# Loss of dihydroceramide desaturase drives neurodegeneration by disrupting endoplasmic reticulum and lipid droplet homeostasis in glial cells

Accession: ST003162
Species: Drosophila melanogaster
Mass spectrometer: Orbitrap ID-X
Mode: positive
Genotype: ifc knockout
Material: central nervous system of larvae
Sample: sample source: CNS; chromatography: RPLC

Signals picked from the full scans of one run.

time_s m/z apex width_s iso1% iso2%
964 659.993 5.0e4 8 - -
965 937.453 8.9e4 11 - -
965 829.476 4.1e4 13 - -
965 1149.726 4.2e4 8 - -
965 974.398 4.6e4 8 - -
968 574.523 4.0e4 5 - -
969 604.497 2.5e5 7 37 8
969 660.560 1.7e5 5 41 -
969 754.619 6.9e4 4 48 -
969 559.439 2.7e5 6 36 8
969 617.492 6.1e4 6 43 -
969 632.528 5.4e4 8 43 -
970 646.544 2.6e5 6 39 -
970 581.421 6.9e4 4 - -
970 603.477 6.1e4 6 38 -
970 487.418 4.9e4 5 36 -
970 1458.052 4.4e4 6 91 -
970 776.543 4.0e4 8 - -
970 802.476 5.9e4 8 53 -
971 963.469 8.2e4 7 - -
971 1007.433 3.9e4 6 - -
971 918.502 1.3e5 7 - -
971 1000.414 4.2e4 8 54 -
971 788.599 3.9e4 6 - -
971 815.627 3.9e4 5 - -
971 956.453 6.2e4 7 47 -
971 985.450 6.1e4 8 33 -
972 843.658 2.5e5 7 52 16
972 1484.067 2.3e5 5 101 49
972 940.483 2.3e5 7 49 16
972 962.465 1.6e5 8 - -
972 826.490 1.1e5 7 50 18
972 780.493 9.3e4 6 - -
972 849.497 8.5e4 7 - -
972 843.480 7.5e4 6 36 -
972 978.431 6.4e4 8 - -
972 572.395 4.3e4 9 - -
972 829.643 2.6e5 6 50 14
972 871.479 1.6e5 8 51 17
972 530.348 1.3e5 46 - -
972 848.472 1.0e5 7 43 -
972 794.567 4.6e4 6 42 -
972 491.434 4.6e4 36 - -
972 664.624 4.1e4 13 - -
972 601.519 2.2e5 7 49 12
972 662.572 1.9e5 6 40 14
972 984.447 1.3e5 8 - -
972 493.457 1.3e5 46 - -
972 919.505 7.4e4 5 38 -
972 854.489 7.4e4 7 59 -
972 648.556 4.3e4 7 50 -
973 447.396 1.1e5 49 - -
973 718.574 9.5e4 8 - -
973 787.596 7.4e4 7 - -
973 865.462 6.0e4 7 - -
973 676.587 4.5e4 5 42 -
973 781.496 4.3e4 7 - -
973 633.520 5.3e4 7 - -
974 619.504 6.5e4 7 - -
974 850.500 4.7e4 6 - -
974 540.535 2.0e5 10 - -
974 719.578 5.5e4 7 - -
974 760.463 4.7e4 35 - -
974 747.645 1.4e5 5 47 13
974 597.449 1.3e5 9 45 11
974 1006.429 6.2e4 9 - -
976 930.724 5.2e4 4 58 -
976 541.538 7.7e4 9 23 -
977 794.554 1.0e5 6 54 -
977 469.378 3.9e4 30 - -
977 534.486 1.1e5 5 - -
977 520.485 8.7e4 38 - -
978 549.520 1.4e5 37 - -
978 802.559 4.5e4 7 46 -
978 282.905 3.9e4 21 - -
979 687.543 2.0e5 6 51 -
980 780.635 1.0e5 4 50 15
980 264.899 5.9e4 19 - -
980 462.845 5.1e4 18 - -
980 726.543 3.9e4 6 - -
980 288.922 4.4e4 31 - -
981 242.917 1.5e5 22 - -
981 327.895 7.7e4 18 - -
981 727.508 7.6e4 7 26 -
981 418.881 9.1e4 21 - -
982 692.522 7.5e4 8 55 -
982 560.903 3.9e4 5 - -
983 396.899 7.2e4 20 - -
983 726.504 1.8e5 6 - -
983 440.863 7.2e4 18 - -
983 748.486 6.7e4 7 - -
984 220.935 1.8e5 32 - -
987 984.447 7.0e4 6 51 -
987 918.502 5.0e4 6 - -
987 650.512 4.3e4 9 39 -
987 786.502 2.6e5 6 44 -
987 756.552 1.1e5 7 48 -
987 829.643 9.2e4 6 49 -
987 843.658 9.2e4 6 48 -
987 871.479 8.6e4 6 - -
987 962.465 7.3e4 6 48 -
987 849.497 4.5e4 6 - -
987 461.273 4.2e4 19 - -
987 383.367 4.1e4 4 36 -
987 941.487 4.1e4 6 - -
988 940.484 8.7e4 6 - -
988 601.519 7.4e4 6 52 -
988 826.491 4.0e4 6 - -
988 872.483 4.2e4 6 37 -
988 848.472 3.9e4 6 - -
990 710.593 2.8e5 5 48 11
990 752.640 8.4e4 5 46 -
990 687.517 6.5e4 5 66 -
990 886.697 6.0e4 6 62 -
990 255.945 5.2e4 35 - -
991 817.259 6.6e4 5 78 55
991 618.510 6.1e4 7 41 -
992 790.248 2.0e5 5 74 49
992 752.520 1.1e5 5 45 -
992 818.279 6.9e4 5 - -
992 718.538 6.3e4 7 50 -
992 774.502 4.8e4 4 46 -
992 646.541 5.0e4 6 58 -
993 887.562 1.2e5 4 52 -
993 605.550 8.3e4 6 61 -
993 819.280 4.2e4 5 - -
993 865.579 9.2e4 6 50 -
993 910.637 7.9e4 4 48 -
993 515.367 5.7e4 12 49 -
993 909.544 4.2e4 3 51 -
994 884.613 5.8e4 5 - -
995 837.597 4.7e4 6 - -
995 996.479 7.2e4 10 43 -
995 521.327 4.3e4 2 - -
995 788.479 7.3e4 4 - -
995 399.770 6.7e4 8 - -
995 925.503 6.1e4 10 55 -
995 537.380 5.1e4 11 - -
995 749.545 4.9e4 33 - -
995 977.505 4.5e4 2 - -
995 1233.824 4.3e4 4 - -
996 980.512 2.5e5 10 62 -
996 840.525 1.6e5 9 61 42
996 936.548 1.2e5 6 48 -
996 665.583 1.2e5 12 42 -
996 1193.804 8.9e4 5 - -
996 918.542 7.1e4 9 - -
996 780.562 5.7e4 4 - -
996 1160.350 4.7e4 6 - -
996 884.519 4.0e4 7 - -
996 821.648 3.9e4 4 - -
996 1162.354 1.4e5 5 133 -
996 1002.494 1.3e5 10 50 -
996 785.576 9.7e4 6 - -
996 1205.847 7.1e4 6 - -
996 822.046 6.9e4 5 78 -
996 1204.843 5.6e4 5 - -
996 924.646 5.1e4 21 47 -
996 617.466 4.7e4 39 - -
996 968.671 4.6e4 4 - -
996 1272.820 4.5e4 4 - -
996 1192.335 4.2e4 6 - -
996 449.327 4.0e4 3 - -
997 771.575 2.5e5 5 88 -
997 844.537 2.4e5 8 61 20
997 1151.865 1.4e5 5 78 -
997 881.540 1.4e5 6 69 -
997 1220.831 1.2e5 5 65 45
997 784.071 1.0e5 5 - -
997 929.513 8.7e4 4 39 -
997 893.033 8.3e4 7 - -
997 383.321 8.1e4 3 51 -
997 878.531 7.7e4 5 66 80
997 891.623 7.0e4 7 - -
997 871.051 6.7e4 6 - -
997 889.523 6.4e4 7 - -
997 833.674 5.9e4 5 59 -
997 1247.330 5.7e4 3 - -
997 1250.337 5.6e4 6 133 -
997 400.271 5.6e4 3 - -
997 716.438 5.5e4 8 - -
997 1269.813 5.5e4 5 - -
997 810.558 5.3e4 11 - -
997 814.554 4.6e4 6 - -
997 935.018 4.5e4 4 148 -
997 866.529 3.9e4 7 - -
997 765.635 2.1e5 7 47 16
997 1192.800 1.2e5 4 - -
997 861.527 1.1e5 9 - -
997 606.509 7.6e4 6 - -
997 952.522 7.3e4 10 - -
997 902.521 6.0e4 6 - -
997 919.545 5.6e4 5 70 -
997 1436.103 5.6e4 4 90 67
997 698.509 1.1e5 6 40 -
997 912.524 1.1e5 10 - -
997 1261.829 6.6e4 5 91 -
998 862.708 1.8e5 6 31 -
998 779.558 1.3e5 7 102 -
998 1151.363 1.1e5 3 - -
998 890.620 1.1e5 8 - -
998 974.497 9.9e4 10 - -
998 814.053 9.5e4 3 - -
998 879.033 6.3e4 7 - -
998 1159.848 5.6e4 5 - -
998 773.080 4.7e4 6 - -
998 493.353 4.6e4 6 - -
998 829.561 4.5e4 5 - -
998 1156.475 4.2e4 8 - -
998 761.517 4.0e4 3 - -
998 883.517 8.2e4 8 - -
998 834.509 7.1e4 6 41 -
998 882.542 6.4e4 6 - -
998 518.493 4.9e4 4 - -
998 847.546 4.8e4 6 - -
998 1087.471 4.7e4 10 - -
998 928.267 2.3e5 6 - -
998 956.298 9.5e4 6 - -
998 1261.328 5.3e4 6 - -
999 1205.345 6.9e4 6 - -
999 960.536 6.3e4 8 - -
999 890.025 5.9e4 7 - -
999 880.542 5.4e4 5 - -
999 913.529 6.2e4 8 - -
999 760.671 5.0e4 6 - -
999 932.513 4.9e4 5 - -
999 659.492 4.7e4 5 65 -
999 823.050 4.3e4 5 - -
1000 929.266 1.2e5 5 - -
1000 957.297 5.4e4 3 - -
1000 862.531 4.3e4 11 - -
1000 890.524 4.3e4 2 - -
1000 908.512 3.9e4 10 - -
1000 965.296 1.8e5 5 80 74
1000 778.655 6.7e4 5 54 -
1001 736.609 2.5e5 5 47 14
1001 713.533 8.8e4 4 46 -
1002 562.532 4.4e4 29 - -
1003 694.496 5.4e4 7 - -
1003 796.076 8.6e4 5 54 -
1004 677.559 5.7e4 15 - -
1004 576.499 1.1e5 5 41 16
1004 548.467 8.2e4 6 - -
1004 708.512 6.4e4 9 47 -
1004 652.449 3.9e4 4 - -
1005 795.574 9.9e4 4 46 -
1005 836.620 9.8e4 7 40 -
1005 988.505 4.6e4 7 - -
1005 986.553 4.2e4 8 - -
1005 552.635 9.9e4 14 20 -
1005 1007.531 8.8e4 9 - -
1005 834.523 1.7e5 7 50 14
1005 814.547 8.6e4 6 - -
1005 828.508 7.3e4 6 42 -
1005 907.556 6.4e4 7 - -
1005 785.085 6.3e4 7 - -
1005 843.674 5.8e4 5 - -
1005 891.680 5.6e4 5 - -
1005 1188.872 4.3e4 3 - -
1006 786.635 1.9e5 2 - -
1006 870.553 1.7e5 7 - -
1006 866.541 1.1e5 8 - -
1006 786.668 6.9e4 5 45 -
1006 962.564 6.7e4 7 - -
1006 909.533 6.0e4 7 - -
1006 966.523 4.1e4 6 - -
1006 835.617 1.9e5 7 - -
1006 955.530 4.7e4 9 - -
1006 379.014 4.3e4 4 - -
1006 839.567 4.3e4 6 - -
1007 824.556 2.9e5 7 49 19
1007 842.672 1.1e5 5 - -
1007 605.550 1.0e5 6 47 -
1007 916.636 8.1e4 7 61 -
1007 805.574 7.1e4 3 87 -
1007 877.664 6.6e4 6 - -
1007 466.410 4.3e4 5 - -
1007 864.525 3.9e4 5 - -
1007 797.591 1.1e5 4 99 -
1007 780.575 5.0e4 5 - -
1007 785.589 4.7e4 5 - -
1007 809.084 2.4e5 5 18 -
1007 887.721 2.1e5 7 52 -
1007 892.540 8.9e4 21 - -
1007 1201.378 6.3e4 3 88 -
1007 1190.888 6.2e4 5 92 -
1007 1000.512 5.4e4 6 - -
1007 908.056 5.1e4 6 114 -
1007 412.778 4.9e4 5 - -
1007 944.557 4.9e4 8 - -
1007 1478.115 4.4e4 3 - -
1007 906.556 4.1e4 8 - -
1008 876.570 2.3e5 8 55 20
1008 787.647 1.5e5 6 - -
1008 811.592 1.1e5 5 - -
1008 871.556 8.5e4 7 33 42
1008 748.585 8.4e4 9 52 -
1008 979.541 5.1e4 3 - -
1008 980.594 4.8e4 30 - -
1008 961.545 4.3e4 5 - -
1008 1300.855 4.1e4 3 - -
1008 1006.528 1.7e5 8 - -
1008 887.543 7.9e4 7 60 -
1008 938.540 7.2e4 7 55 -
1008 691.599 5.3e4 12 - -
1008 1022.495 4.7e4 9 - -
1008 1214.848 4.6e4 5 - -
1008 910.536 4.6e4 3 - -
1008 905.049 4.5e4 4 - -
1008 736.487 4.1e4 5 - -
1008 848.564 4.0e4 3 63 -
1009 889.727 4.4e4 5 - -
1009 705.519 4.1e4 9 - -
1009 232.116 4.0e4 10 - -
1009 963.568 3.9e4 9 - -
1009 1278.911 1.4e5 3 71 34
1009 806.577 4.7e4 6 - -
1009 915.539 4.5e4 6 57 -
1009 1199.772 2.4e5 5 91 36
1009 1264.895 2.3e5 5 87 44
1009 816.574 1.8e5 8 - -
1009 714.504 8.6e4 7 64 -
1009 1028.510 8.1e4 10 - -
1009 1306.891 6.2e4 5 97 -
1009 951.518 4.7e4 7 - -
1010 978.537 5.4e4 7 - -
1010 1215.746 2.7e5 5 90 41
1010 1237.851 1.6e5 5 35 -
1010 1250.878 6.7e4 4 93 -
1012 586.438 7.9e4 7 - -
1012 728.265 5.8e4 5 63 -
1012 711.541 7.0e4 3 43 -
1012 418.881 4.3e4 15 - -
1012 700.234 2.1e5 5 60 39
1012 673.543 2.0e5 6 44 13
1012 817.578 8.2e4 7 37 -
1012 724.525 7.9e4 4 51 -
1012 632.499 4.4e4 4 - -
1013 687.559 1.7e5 6 45 -
1013 643.491 1.1e5 5 - -
1013 703.232 4.8e4 4 - -
1013 543.342 4.3e4 7 - -
1013 639.539 2.3e5 5 - -
1013 531.408 1.3e5 2 - -
1013 644.494 9.8e4 5 - -
1013 618.512 7.3e4 2 - -
1013 576.466 6.2e4 2 - -
1013 632.526 5.2e4 3 - -
1014 708.614 1.6e5 5 59 -
1014 631.496 7.0e4 6 - -
1014 960.447 6.9e4 3 54 -
1014 982.429 4.0e4 3 - -
1014 847.479 1.4e5 4 49 -
1014 722.629 7.3e4 5 46 -
1014 939.468 6.4e4 3 - -
1014 640.542 5.7e4 5 - -
1014 932.451 5.4e4 4 - -
1014 954.431 4.6e4 3 - -
1015 274.274 9.3e4 55 - -
1015 825.497 1.1e5 4 43 -
1015 830.489 1.0e5 4 34 -
1015 841.463 7.7e4 2 - -
1015 744.452 6.1e4 19 57 -
1015 808.495 4.0e4 2 - -
1015 844.653 2.8e5 4 53 23
1015 916.483 2.3e5 10 47 -
1015 938.465 1.0e5 4 - -
1015 825.475 8.1e4 10 - -
1015 1187.767 6.1e4 8 - -
1015 892.459 5.6e4 4 - -
1015 1110.274 3.9e4 2 - -
1016 1480.030 2.3e5 9 86 -
1016 431.384 1.4e5 54 - -
1016 804.622 1.4e5 8 - -
1016 746.569 9.4e4 5 - -
1016 656.583 5.5e4 4 - -
1016 1118.758 4.5e4 7 - -
1016 779.480 4.0e4 3 - -
1016 1420.071 4.2e4 3 - -
1017 1470.042 1.4e5 6 - -
1017 403.233 4.9e4 11 - -
1017 820.482 4.8e4 4 - -
1017 892.671 1.2e5 5 - -
1017 817.455 6.3e4 6 - -
1017 1188.269 6.0e4 3 - -
1017 895.505 1.2e5 9 36 -
1017 800.616 1.2e5 5 66 -
1017 652.484 9.4e4 6 69 -
1017 506.469 4.8e4 10 - -
1017 584.473 4.5e4 12 - -
1017 785.585 4.5e4 7 - -
1017 203.081 4.3e4 9 - -
1018 791.626 2.8e5 6 - -
1018 579.525 2.7e5 6 16 -
1018 1096.276 2.3e5 3 60 -
1018 824.472 1.9e5 10 - -
1018 1467.034 1.7e5 6 - -
1018 1478.113 1.6e5 4 86 38
1018 738.013 1.2e5 7 - -
1018 1455.041 1.1e5 3 - -
